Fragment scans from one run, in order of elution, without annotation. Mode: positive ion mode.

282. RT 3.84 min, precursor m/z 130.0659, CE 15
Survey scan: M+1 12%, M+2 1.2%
strong (>30%): 103.055 130.067
medium (5-30%): 119.149

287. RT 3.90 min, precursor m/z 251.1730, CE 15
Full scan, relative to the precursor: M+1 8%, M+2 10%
strong (>30%): 115.053 120.051 120.083 129.072 134.901 149.908 173.099 193.019 210.946 237.047

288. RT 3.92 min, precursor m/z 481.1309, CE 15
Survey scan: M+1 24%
strong (>30%): 305.099
medium (5-30%): 127.994 144.055 155.986 226.122 305.135 306.104 307.116 307.148 373.130

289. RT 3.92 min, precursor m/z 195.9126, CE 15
strong (>30%): 113.963 126.908 127.055 156.097 166.997 168.092 171.046
medium (5-30%): 121.139 169.060

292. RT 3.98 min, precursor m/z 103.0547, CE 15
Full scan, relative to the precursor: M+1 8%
strong (>30%): 103.055

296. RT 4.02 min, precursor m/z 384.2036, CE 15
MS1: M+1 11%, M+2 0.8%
strong (>30%): 384.202
medium (5-30%): 114.969 126.837 135.066 194.073 195.969 316.838 348.031 359.723 371.037

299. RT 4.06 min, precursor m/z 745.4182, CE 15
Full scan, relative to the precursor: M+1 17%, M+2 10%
strong (>30%): 745.409 745.426
medium (5-30%): 147.050 292.122 309.131 346.118 347.098 348.424 485.956 535.042

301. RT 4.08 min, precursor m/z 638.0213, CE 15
strong (>30%): 114.091 155.083 158.093 214.081 232.095 233.746 355.167 543.320 584.016 638.021

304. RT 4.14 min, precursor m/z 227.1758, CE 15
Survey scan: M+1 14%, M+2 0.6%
strong (>30%): 100.958 102.941 119.085 132.903 149.905 150.908 151.928 154.065 168.917 174.076

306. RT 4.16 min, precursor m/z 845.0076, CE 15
strong (>30%): 183.154 263.276 411.173 444.280 509.199 544.067 556.181 691.703 810.714 824.220

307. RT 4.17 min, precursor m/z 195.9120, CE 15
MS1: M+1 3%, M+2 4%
strong (>30%): 113.966 116.976 127.058 139.056 150.917 152.049 158.959 171.116 178.077

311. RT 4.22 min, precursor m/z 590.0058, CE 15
strong (>30%): 277.802 292.304 306.095 376.440 429.745 439.784 440.272 467.269 527.552 543.319

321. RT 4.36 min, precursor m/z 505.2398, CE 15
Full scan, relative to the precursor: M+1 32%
strong (>30%): 185.042 505.238
medium (5-30%): 331.083 331.187 343.186 466.738 480.569
weak (<5%): 283.799 285.106 331.076

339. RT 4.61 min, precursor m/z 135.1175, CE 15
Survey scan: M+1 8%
strong (>30%): 121.009

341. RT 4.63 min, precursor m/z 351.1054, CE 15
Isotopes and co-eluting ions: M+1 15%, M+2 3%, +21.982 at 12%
strong (>30%): 130.066 143.060 175.074 175.832 245.915 281.205 290.057 295.103 297.773 345.803

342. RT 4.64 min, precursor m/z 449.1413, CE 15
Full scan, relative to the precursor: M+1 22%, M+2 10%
strong (>30%): 184.015 215.105 241.927 257.115 273.112 274.111 274.142 275.123
medium (5-30%): 299.087 354.179

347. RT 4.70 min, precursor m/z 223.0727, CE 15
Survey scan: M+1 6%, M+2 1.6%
strong (>30%): 116.971 132.908 152.040 158.970 159.042 162.009 169.064 183.231 189.997 191.035

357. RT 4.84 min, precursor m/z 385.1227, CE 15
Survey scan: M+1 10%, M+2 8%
strong (>30%): 121.105 133.067 152.985 156.035 168.080 210.115 214.074 243.030 259.125 379.051

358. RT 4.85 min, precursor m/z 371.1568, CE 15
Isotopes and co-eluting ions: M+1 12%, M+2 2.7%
strong (>30%): 153.058 173.131 193.115 194.126 198.996 232.023 238.981 254.973 307.104 313.154

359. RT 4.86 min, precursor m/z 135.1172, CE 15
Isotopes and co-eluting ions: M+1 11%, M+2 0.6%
strong (>30%): 102.801

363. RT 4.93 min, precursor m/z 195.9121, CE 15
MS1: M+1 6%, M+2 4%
strong (>30%): 113.963 116.978 137.087 140.045 156.995 179.082 182.086
medium (5-30%): 138.048

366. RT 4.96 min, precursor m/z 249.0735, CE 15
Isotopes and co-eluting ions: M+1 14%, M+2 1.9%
strong (>30%): 132.905 149.907 150.913 175.036 190.932 203.107
medium (5-30%): 107.914 141.179 167.157 218.838

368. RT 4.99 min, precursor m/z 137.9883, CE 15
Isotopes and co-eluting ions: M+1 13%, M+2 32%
strong (>30%): 114.973 133.005

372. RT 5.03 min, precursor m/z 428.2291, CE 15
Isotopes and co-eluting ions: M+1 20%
strong (>30%): 428.230
medium (5-30%): 121.053 148.039 251.158 253.145 256.847 262.134 297.102 369.080 390.968

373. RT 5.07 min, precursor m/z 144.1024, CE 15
strong (>30%): 103.056 128.063 130.066 133.052 144.104
medium (5-30%): 116.058 133.872

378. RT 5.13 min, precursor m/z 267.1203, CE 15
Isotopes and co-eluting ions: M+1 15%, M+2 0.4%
strong (>30%): 130.909 130.963 134.906 134.973 141.004 141.122 171.049 180.923 225.971 227.841

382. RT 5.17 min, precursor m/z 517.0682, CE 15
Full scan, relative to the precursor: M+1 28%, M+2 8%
strong (>30%): 109.102 283.155 289.991 300.935 324.160 336.913 399.792 420.151 421.052 441.895

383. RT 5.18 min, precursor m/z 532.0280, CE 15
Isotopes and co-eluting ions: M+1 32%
strong (>30%): 156.923 232.017 251.989 265.947 266.957 354.017 355.998 356.996 360.024 428.022

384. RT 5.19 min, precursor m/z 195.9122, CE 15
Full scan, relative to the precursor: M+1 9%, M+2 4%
strong (>30%): 113.961 113.966 131.050 144.081 153.092 158.005

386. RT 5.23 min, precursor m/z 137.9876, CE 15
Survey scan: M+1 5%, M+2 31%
strong (>30%): 101.036 106.367 107.751 108.051 113.443 116.247 126.767 126.826 132.442 135.671

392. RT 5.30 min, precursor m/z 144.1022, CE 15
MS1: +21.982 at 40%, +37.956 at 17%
strong (>30%): 131.631 144.100
medium (5-30%): 144.105

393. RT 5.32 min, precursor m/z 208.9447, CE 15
strong (>30%): 101.039 132.905 134.894 134.906 141.074 149.908 167.917 192.040 192.058 200.121

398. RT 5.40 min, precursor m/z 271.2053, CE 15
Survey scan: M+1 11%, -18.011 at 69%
strong (>30%): 142.158 143.089 147.079 153.071 163.068 167.076 169.102 199.146 207.893 212.868

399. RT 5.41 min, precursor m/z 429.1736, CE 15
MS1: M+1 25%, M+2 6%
strong (>30%): 107.085 122.034 123.079 246.115 253.143 253.749 257.152 266.995 289.865 317.112

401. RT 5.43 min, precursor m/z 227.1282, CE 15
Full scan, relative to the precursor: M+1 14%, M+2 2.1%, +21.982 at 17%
strong (>30%): 106.042 128.063 145.060 149.905 157.064 209.033 224.015
medium (5-30%): 130.907 182.080 198.095

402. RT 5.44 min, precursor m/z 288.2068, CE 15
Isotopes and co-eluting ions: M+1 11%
strong (>30%): 144.102 145.105 165.102 212.113 247.882
medium (5-30%): 147.899 192.913 193.104 227.131 286.341

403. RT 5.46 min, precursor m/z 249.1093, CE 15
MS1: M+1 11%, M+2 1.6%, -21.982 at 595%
strong (>30%): 132.905 149.907 167.918
medium (5-30%): 123.049 133.904 134.897 167.914 176.917 191.089 204.085

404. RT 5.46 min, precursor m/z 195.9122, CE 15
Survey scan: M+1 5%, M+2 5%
strong (>30%): 106.995 113.942 115.962 121.068 138.893 152.064 166.064 182.096

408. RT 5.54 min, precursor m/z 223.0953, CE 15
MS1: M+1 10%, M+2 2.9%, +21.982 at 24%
strong (>30%): 124.919 132.904 135.964 149.907 151.922 157.047 167.919 170.072 179.055
medium (5-30%): 207.031

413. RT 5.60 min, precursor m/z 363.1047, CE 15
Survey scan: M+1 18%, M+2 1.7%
strong (>30%): 126.949 131.055 139.052 171.858 178.999 186.998 188.014 212.068 242.850 344.924

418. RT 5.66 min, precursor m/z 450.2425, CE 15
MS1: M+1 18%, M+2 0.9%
strong (>30%): 450.242
medium (5-30%): 205.050 209.008
weak (<5%): 171.066 194.126 197.042 278.077 301.872 328.141 437.029

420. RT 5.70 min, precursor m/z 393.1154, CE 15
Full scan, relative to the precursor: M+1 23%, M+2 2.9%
strong (>30%): 118.880 132.017 140.057 149.097 150.106 213.066 247.891 264.723 264.976 289.315

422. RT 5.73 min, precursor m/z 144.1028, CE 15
strong (>30%): 136.078

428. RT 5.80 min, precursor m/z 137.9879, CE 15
strong (>30%): 121.107

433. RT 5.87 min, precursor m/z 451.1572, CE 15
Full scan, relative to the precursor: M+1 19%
strong (>30%): 278.175
medium (5-30%): 131.051 147.083 275.163 276.167 277.140 277.180 279.158 279.182 279.195

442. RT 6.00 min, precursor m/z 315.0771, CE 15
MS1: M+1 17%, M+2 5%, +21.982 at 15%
strong (>30%): 107.087 127.054 131.085 134.103 143.085 172.118 185.134 236.059 253.187 254.198

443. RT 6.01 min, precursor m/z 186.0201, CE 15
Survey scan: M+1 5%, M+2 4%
strong (>30%): 115.055 127.055 127.950 128.050 129.071 131.053 142.075 143.084 155.087 162.055

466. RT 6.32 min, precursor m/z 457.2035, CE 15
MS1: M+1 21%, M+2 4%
strong (>30%): 281.173
medium (5-30%): 282.172 457.204
weak (<5%): 283.190

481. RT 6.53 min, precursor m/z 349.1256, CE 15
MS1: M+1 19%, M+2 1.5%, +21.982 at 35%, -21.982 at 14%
strong (>30%): 105.069 120.088 131.003 147.117 163.078 175.108 203.182 249.793 333.203 333.217

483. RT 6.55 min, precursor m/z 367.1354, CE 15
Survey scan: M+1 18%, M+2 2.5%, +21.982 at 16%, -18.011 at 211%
strong (>30%): 117.069 120.083 123.081 129.070 155.087 181.015 199.023 219.068 288.161 352.158

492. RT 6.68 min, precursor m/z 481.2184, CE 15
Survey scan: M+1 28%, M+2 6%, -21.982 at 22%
strong (>30%): 306.206 307.185
medium (5-30%): 123.044 130.064 148.077 190.130 273.122 308.194 309.204 333.142

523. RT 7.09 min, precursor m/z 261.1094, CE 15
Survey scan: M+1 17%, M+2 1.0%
strong (>30%): 119.084 131.090 133.104 144.093 147.083 175.005 186.014 191.171 199.007 219.108

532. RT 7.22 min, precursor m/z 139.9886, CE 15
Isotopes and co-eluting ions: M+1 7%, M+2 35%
strong (>30%): 100.040 100.960 115.057 115.963 127.055 130.890

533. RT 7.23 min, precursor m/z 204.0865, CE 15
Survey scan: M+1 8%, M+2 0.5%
strong (>30%): 105.068 105.072 129.067 131.085 145.105 147.083 161.040 175.091 185.061 189.071

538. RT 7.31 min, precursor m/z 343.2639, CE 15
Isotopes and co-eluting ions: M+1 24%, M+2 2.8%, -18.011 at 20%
strong (>30%): 107.087 125.025 142.125 155.009 159.117 170.095 223.109 254.083 304.130 323.118

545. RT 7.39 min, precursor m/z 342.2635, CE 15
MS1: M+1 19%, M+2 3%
strong (>30%): 132.158 133.001 141.057 144.101 258.992 283.193 288.283 331.200 334.738 342.265

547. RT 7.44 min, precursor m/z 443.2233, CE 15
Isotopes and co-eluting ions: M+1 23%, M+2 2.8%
strong (>30%): 119.087 129.072 192.982 211.147 240.229 267.194 286.179 308.116 349.248 428.186

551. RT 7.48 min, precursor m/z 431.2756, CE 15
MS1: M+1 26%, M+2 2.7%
strong (>30%): 431.276
weak (<5%): 173.007 177.130 221.133 224.043 293.058 319.057 340.772 367.832 373.250

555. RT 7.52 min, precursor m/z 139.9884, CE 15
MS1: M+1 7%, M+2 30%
strong (>30%): 105.079 114.013 128.122

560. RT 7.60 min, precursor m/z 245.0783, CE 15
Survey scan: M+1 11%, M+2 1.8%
strong (>30%): 104.857 110.061 122.022 175.896 179.818 190.904 213.237 215.102 229.273 229.793

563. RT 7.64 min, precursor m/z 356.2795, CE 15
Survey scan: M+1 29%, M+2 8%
strong (>30%): 124.041 127.007 140.958 145.028 145.041 183.100 261.187 262.960 270.005 317.140

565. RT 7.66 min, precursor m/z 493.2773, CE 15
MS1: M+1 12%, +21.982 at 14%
strong (>30%): 475.263 476.265 493.279
medium (5-30%): 258.868 275.855 323.770 435.263 461.127 463.008 475.270

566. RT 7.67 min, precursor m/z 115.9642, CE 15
strong (>30%): 115.601

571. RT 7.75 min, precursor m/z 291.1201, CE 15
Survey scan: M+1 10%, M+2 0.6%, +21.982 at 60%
strong (>30%): 102.089 115.056 123.909 125.075 135.056 139.865 152.061 168.035 191.116 251.172

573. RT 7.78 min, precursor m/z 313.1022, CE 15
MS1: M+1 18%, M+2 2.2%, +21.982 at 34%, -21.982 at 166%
strong (>30%): 145.104 148.086 157.103 158.066 174.870 191.177 228.125 231.111 236.915 296.227

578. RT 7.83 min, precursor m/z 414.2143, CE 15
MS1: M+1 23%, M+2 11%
strong (>30%): 126.131 188.807 215.180 216.087 228.230 295.200 364.165 394.400 404.298 414.211

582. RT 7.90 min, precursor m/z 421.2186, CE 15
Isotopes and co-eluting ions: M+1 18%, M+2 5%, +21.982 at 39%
strong (>30%): 155.089 171.133 187.148 217.030 242.164 279.179 317.096 321.138 334.137 380.110

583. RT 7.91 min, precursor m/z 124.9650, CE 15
strong (>30%): 124.086 125.088

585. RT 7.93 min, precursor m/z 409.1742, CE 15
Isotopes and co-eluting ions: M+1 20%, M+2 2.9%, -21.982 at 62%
strong (>30%): 244.911 409.171 409.180
medium (5-30%): 115.061 154.866 170.857 221.174 353.179 363.387 396.125

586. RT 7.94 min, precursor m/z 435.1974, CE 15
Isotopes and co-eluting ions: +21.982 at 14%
strong (>30%): 140.090 181.010 199.023 259.171
medium (5-30%): 210.828 259.164 260.169 309.184 368.314 405.705

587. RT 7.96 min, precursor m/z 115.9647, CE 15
strong (>30%): 116.108

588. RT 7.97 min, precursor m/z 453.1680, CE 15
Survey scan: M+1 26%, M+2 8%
strong (>30%): 199.154 273.749 331.114 376.193 453.164
medium (5-30%): 126.857 187.003 243.122 296.801 347.132

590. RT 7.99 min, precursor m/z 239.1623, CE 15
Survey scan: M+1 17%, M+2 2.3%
strong (>30%): 119.897 128.066 128.072 148.987 159.024 177.821 198.109 211.165 225.862 231.253

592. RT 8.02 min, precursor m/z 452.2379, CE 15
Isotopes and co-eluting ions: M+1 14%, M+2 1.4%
strong (>30%): 119.087 159.117 184.884 185.889 212.781 319.783 331.901 375.769 385.174 436.308

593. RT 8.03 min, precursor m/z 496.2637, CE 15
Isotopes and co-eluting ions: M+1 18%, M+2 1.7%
strong (>30%): 149.094 184.075 185.124 237.160 296.218 331.341 398.491 424.303 455.193 485.928

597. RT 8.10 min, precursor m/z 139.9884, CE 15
strong (>30%): 100.959 125.972 128.054

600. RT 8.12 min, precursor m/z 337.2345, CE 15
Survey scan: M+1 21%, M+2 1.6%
strong (>30%): 155.089 159.832 178.036 250.739 303.075 337.232
medium (5-30%): 217.971 219.986 242.764 279.282

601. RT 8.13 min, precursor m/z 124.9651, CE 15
strong (>30%): 107.061 107.987

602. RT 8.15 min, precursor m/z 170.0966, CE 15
strong (>30%): 139.398 145.088 149.397

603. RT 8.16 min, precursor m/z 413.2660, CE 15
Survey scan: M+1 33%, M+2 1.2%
strong (>30%): 128.981 155.046 177.125 185.886 273.067 316.806 353.153 397.232
medium (5-30%): 103.990 301.688

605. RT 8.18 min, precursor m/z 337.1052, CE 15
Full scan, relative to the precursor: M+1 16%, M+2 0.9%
strong (>30%): 115.873 127.110 138.161 141.057 141.080 158.808 202.851 244.750 256.884 324.691

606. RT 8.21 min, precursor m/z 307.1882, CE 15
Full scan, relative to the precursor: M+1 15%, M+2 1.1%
strong (>30%): 107.086 109.972 155.174 156.076 156.889 190.076 195.110 214.132 260.981 282.807

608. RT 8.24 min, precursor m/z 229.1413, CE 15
strong (>30%): 151.041
medium (5-30%): 100.958 106.040 117.068 130.900 144.082 151.034 157.062 214.051 217.162

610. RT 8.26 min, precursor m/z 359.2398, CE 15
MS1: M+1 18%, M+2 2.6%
strong (>30%): 359.240
weak (<5%): 145.817 185.113 197.080 218.802 230.900 251.838 260.210 284.887 328.385

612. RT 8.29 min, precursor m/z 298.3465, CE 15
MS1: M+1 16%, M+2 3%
strong (>30%): 109.102 128.065 163.025 171.100 179.086 184.092 204.176 214.883 249.001 298.342

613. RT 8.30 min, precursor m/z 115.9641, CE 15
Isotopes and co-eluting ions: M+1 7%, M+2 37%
strong (>30%): 115.055

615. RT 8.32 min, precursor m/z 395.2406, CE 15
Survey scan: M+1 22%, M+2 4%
strong (>30%): 128.000 133.095 235.946 245.017 315.068 329.161 368.902 395.239
medium (5-30%): 244.078 264.232

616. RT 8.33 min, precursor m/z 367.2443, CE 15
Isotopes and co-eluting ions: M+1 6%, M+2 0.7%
strong (>30%): 230.201 243.068
medium (5-30%): 119.087 245.280 300.044 304.185 321.242 330.939 335.131 367.244

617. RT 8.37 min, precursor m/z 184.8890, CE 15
strong (>30%): 101.957 102.956 130.066
medium (5-30%): 141.069

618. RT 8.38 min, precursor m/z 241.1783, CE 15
strong (>30%): 113.016 135.982 155.007 175.071 194.093 200.095 212.122

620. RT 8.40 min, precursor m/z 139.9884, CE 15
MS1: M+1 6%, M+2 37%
strong (>30%): 102.982 123.005 132.084 136.836

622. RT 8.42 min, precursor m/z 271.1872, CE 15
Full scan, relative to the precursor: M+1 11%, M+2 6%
strong (>30%): 120.056 129.073 129.083 133.075 155.074 159.080 185.122 201.103 213.129 243.112

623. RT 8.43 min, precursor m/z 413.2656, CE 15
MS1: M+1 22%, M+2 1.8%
strong (>30%): 101.924 114.092 194.833 207.828 221.050 245.092 259.149 301.863 398.107 413.261

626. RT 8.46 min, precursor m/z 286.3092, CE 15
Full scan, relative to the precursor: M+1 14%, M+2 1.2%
strong (>30%): 119.959 143.895 156.891 193.122 203.858 225.978 239.225 246.062 268.795 270.006

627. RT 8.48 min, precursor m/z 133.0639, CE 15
strong (>30%): 102.359
weak (<5%): 102.401

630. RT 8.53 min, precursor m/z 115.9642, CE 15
strong (>30%): 100.128 102.017 105.002 105.883 109.901

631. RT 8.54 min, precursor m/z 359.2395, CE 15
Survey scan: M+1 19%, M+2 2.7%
strong (>30%): 359.239
medium (5-30%): 125.004 191.074 205.857 281.227 310.181 322.910 342.196 345.996
weak (<5%): 300.188

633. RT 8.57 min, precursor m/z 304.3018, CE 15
strong (>30%): 119.874 121.030 158.079 159.121 176.994 209.095 227.768 289.227 304.301
medium (5-30%): 156.891

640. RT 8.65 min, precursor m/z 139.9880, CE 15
strong (>30%): 102.887 102.932 103.081 114.852 117.876 121.916 132.069

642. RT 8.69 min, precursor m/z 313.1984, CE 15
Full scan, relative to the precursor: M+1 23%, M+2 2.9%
strong (>30%): 105.070 168.109 171.097 187.099 195.114 207.032 231.093 256.150 271.192 287.104

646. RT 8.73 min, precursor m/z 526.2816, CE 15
strong (>30%): 145.942 193.772 227.185 315.988 385.178 396.484 408.863 459.970 480.831 507.533

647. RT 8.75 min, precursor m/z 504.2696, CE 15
strong (>30%): 241.878 271.148 427.694 495.508 504.274
medium (5-30%): 135.028 243.122 433.351 460.521 504.264

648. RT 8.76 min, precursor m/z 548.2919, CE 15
strong (>30%): 177.077 184.872 221.963 271.150 301.167 338.816 372.783 382.315 398.718 406.762

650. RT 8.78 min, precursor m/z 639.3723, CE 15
strong (>30%): 639.373
medium (5-30%): 568.084 595.685
weak (<5%): 401.236 424.471 461.277 486.402 534.969 595.345 596.003

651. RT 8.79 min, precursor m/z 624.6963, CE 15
strong (>30%): 624.693
weak (<5%): 243.119 325.722 407.203 451.229 479.708 559.575 568.738 581.000 584.249

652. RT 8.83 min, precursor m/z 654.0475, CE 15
strong (>30%): 353.186 610.682 654.041
medium (5-30%): 198.970 450.394 495.581 495.871 543.903 575.098 611.345

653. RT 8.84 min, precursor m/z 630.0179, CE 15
strong (>30%): 164.938 399.898 449.232 475.188 490.107 584.984 610.346 630.022
medium (5-30%): 285.078 526.294

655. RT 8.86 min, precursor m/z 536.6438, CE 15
strong (>30%): 536.643
weak (<5%): 102.066 133.086 246.193 332.813 363.361 438.440 456.016 499.577 507.604

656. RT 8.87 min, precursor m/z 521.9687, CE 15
strong (>30%): 521.970
medium (5-30%): 184.074
weak (<5%): 291.968 376.794 420.222 446.666 454.195 488.090 507.267 518.587

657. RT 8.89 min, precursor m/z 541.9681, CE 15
strong (>30%): 116.993 260.026 296.244 313.287 423.156 434.253 513.191 521.972 522.299 522.989

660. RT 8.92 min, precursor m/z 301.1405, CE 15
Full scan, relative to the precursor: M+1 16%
strong (>30%): 137.870 149.984 173.118 198.822 207.258 232.852 235.874 267.315 293.737 301.139

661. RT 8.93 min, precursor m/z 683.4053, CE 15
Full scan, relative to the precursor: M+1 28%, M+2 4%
strong (>30%): 683.404
weak (<5%): 221.086 341.023 430.083 598.347 606.389 640.363 641.195 649.389 671.805

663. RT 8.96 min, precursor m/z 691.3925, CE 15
strong (>30%): 691.388
medium (5-30%): 185.077 219.014 302.077 363.367 442.742 499.339 627.297 647.607 661.885

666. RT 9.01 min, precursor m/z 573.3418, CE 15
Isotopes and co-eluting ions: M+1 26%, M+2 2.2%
strong (>30%): 573.342
medium (5-30%): 168.990 359.195 406.228 426.127 507.293
weak (<5%): 224.028 267.178 284.972 517.408

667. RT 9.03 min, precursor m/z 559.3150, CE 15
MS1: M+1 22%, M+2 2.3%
strong (>30%): 199.097 202.095 252.856 274.828 346.926 378.742 462.916 493.831 508.288 559.322

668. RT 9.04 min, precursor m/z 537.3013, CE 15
strong (>30%): 196.076 224.032 303.228 326.815 398.713 406.832 425.796 458.111 484.445 528.816

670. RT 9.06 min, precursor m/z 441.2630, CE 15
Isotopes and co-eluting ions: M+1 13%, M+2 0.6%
strong (>30%): 428.873 441.264
medium (5-30%): 148.154 273.133 308.385 340.962 363.994 398.749 417.715 419.226

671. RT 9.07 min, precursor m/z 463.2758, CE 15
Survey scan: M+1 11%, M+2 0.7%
strong (>30%): 463.278
medium (5-30%): 158.031 164.920 184.891 227.200 239.219 340.106 404.041 426.008
weak (<5%): 215.086

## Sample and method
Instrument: Waters SYNAPT G2-S
